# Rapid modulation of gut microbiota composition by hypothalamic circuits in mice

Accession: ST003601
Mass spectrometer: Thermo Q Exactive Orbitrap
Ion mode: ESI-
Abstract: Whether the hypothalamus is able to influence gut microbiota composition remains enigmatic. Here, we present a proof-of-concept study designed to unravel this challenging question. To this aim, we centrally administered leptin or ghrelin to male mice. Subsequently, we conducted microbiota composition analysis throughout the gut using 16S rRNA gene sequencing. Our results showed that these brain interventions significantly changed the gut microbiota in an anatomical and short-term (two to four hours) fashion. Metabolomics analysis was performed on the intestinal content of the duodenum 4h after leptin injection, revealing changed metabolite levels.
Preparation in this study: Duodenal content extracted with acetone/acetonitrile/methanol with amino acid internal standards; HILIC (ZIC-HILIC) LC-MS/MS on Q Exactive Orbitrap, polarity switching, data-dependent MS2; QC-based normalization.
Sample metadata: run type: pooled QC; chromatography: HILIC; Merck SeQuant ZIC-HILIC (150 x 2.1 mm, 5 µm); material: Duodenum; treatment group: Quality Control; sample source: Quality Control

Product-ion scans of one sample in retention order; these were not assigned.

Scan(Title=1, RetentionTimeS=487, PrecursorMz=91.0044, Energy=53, masses=np.array([56.957, 61.791, 70.247, 82.815]), heights=np.array([86, 100, 93, 96]))

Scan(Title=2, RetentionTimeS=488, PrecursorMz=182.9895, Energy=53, masses=np.array([68.996, 112.987]), heights=np.array([100, 24]))

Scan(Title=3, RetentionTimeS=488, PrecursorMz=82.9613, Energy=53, masses=np.array([62.995, 82.961]), heights=np.array([7, 100]))

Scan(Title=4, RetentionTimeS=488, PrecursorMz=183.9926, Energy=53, masses=np.array([68.996, 69.999, 75.021, 91.992, 94.861, 113.990]), heights=np.array([100, 51, 16, 39, 19, 18]))

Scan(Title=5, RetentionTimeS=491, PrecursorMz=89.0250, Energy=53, masses=np.array([53.838, 76.323, 89.025]), heights=np.array([2, 2, 100]))

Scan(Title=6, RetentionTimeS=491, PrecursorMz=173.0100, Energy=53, masses=np.array([53.328, 55.588, 67.228, 91.991, 92.509, 95.973, 96.533]), heights=np.array([10, 10, 12, 100, 15, 15, 13]))

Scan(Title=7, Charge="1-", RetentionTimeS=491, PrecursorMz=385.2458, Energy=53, masses=np.array([50.078, 71.076, 87.057, 91.989, 91.995, 96.120, 116.073, 121.024, 171.152, 178.780, 254.055, 385.245]), heights=np.array([17, 16, 22, 100, 41, 18, 30, 18, 30, 21, 22, 44]))

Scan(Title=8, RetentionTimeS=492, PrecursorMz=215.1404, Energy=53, masses=np.array([85.918, 91.990, 121.008, 137.109, 139.165, 215.142]), heights=np.array([53, 100, 69, 66, 68, 87]))

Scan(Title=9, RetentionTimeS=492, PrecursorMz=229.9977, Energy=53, masses=np.array([68.996, 69.999, 80.053, 104.063, 145.185]), heights=np.array([100, 30, 16, 18, 18]))

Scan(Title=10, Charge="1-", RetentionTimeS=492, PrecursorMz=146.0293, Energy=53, masses=np.array([54.481, 67.311, 67.815, 82.752, 101.241]), heights=np.array([74, 71, 67, 100, 83]))

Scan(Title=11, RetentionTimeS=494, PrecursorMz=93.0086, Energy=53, masses=np.array([50.553, 62.326]), heights=np.array([91, 100]))

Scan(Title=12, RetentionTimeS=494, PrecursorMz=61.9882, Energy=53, masses=np.array([61.988]), heights=np.array([100]))
